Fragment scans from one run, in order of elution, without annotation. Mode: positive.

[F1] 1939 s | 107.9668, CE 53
ProductMz:
59.9650 62.9998
rel. int.:
2485 10000

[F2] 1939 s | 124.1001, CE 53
ProductMz:
77.0914 96.8776
rel. int.:
10000 5275

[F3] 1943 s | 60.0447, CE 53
ProductMz:
60.0448 60.0811
rel. int.:
778 10000

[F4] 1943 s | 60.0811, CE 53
ProductMz:
60.0447 60.0811
rel. int.:
742 10000

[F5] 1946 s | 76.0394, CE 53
ProductMz:
58.0656 73.3742
rel. int.:
10000 2469

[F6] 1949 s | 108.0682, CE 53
ProductMz:
62.9998 72.0809 82.0280 104.9365
rel. int.:
10000 3245 2714 2934

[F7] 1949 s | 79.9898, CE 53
ProductMz:
53.0221
rel. int.:
10000

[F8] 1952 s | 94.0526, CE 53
ProductMz:
50.7406 52.0185 62.8426
rel. int.:
6761 10000 7409

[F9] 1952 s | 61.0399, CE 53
ProductMz:
52.9973 61.0399
rel. int.:
1688 10000

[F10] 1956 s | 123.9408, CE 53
ProductMz:
59.0681 77.0915 87.0737 108.1477
rel. int.:
4572 10000 3537 3224

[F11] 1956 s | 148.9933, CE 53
ProductMz:
92.0041 114.9407 138.0798 147.1096
rel. int.:
9141 9658 9619 10000

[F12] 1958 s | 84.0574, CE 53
ProductMz:
56.0498 68.9834
rel. int.:
10000 3391

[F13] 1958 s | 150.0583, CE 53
ProductMz:
56.0500 61.0111 104.0532 133.0318
rel. int.:
8643 8613 10000 4373

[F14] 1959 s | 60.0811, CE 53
ProductMz:
50.7619 54.9049 56.2508
rel. int.:
9370 9507 10000

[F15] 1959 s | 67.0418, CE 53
ProductMz:
62.3822 63.7847
rel. int.:
8959 10000

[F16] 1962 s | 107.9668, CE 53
ProductMz:
62.9999 74.0593 79.9796 92.0036 94.1007
rel. int.:
10000 2980 3248 4876 3203

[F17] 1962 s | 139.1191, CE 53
ProductMz:
92.1104 98.0602 121.0397
rel. int.:
10000 9033 7588

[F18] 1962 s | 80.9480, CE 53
ProductMz:
50.0607 53.9979 54.0343
rel. int.:
210 4304 10000

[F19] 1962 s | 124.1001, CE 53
ProductMz:
59.0682 60.9794 77.0917 79.0549 88.9107
rel. int.:
2036 2081 10000 3290 2435

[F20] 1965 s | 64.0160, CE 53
ProductMz:
54.0061 57.0384 59.9079 64.0184
rel. int.:
6826 7285 8379 10000

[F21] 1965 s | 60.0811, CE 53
ProductMz:
60.0447 60.0811
rel. int.:
607 10000

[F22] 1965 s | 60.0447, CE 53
ProductMz:
60.0447 60.0811
rel. int.:
643 10000

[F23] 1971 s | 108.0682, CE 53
ProductMz:
51.5217 61.1781 63.0000 63.1196 64.7557 85.8558
rel. int.:
2757 3370 10000 2867 3078 3019

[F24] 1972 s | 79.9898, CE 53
ProductMz:
55.9719 57.1182 58.6153 66.5592
rel. int.:
8346 10000 9749 9109

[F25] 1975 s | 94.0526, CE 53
ProductMz:
52.0185 67.9295 94.0523
rel. int.:
10000 6207 8553

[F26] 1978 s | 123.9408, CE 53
ProductMz:
59.0681 77.0913 79.0544 110.9217
rel. int.:
3059 10000 2321 1743

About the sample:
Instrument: Thermo Q Exactive Orbitrap
Preparation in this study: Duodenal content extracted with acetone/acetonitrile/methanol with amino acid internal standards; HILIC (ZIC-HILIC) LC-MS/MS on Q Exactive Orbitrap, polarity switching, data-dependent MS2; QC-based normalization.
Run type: pooled QC
Sample: treatment group: Quality Control; chromatography: HILIC; Merck SeQuant ZIC-HILIC (150 x 2.1 mm, 5 µm); material: Duodenum
Dataset: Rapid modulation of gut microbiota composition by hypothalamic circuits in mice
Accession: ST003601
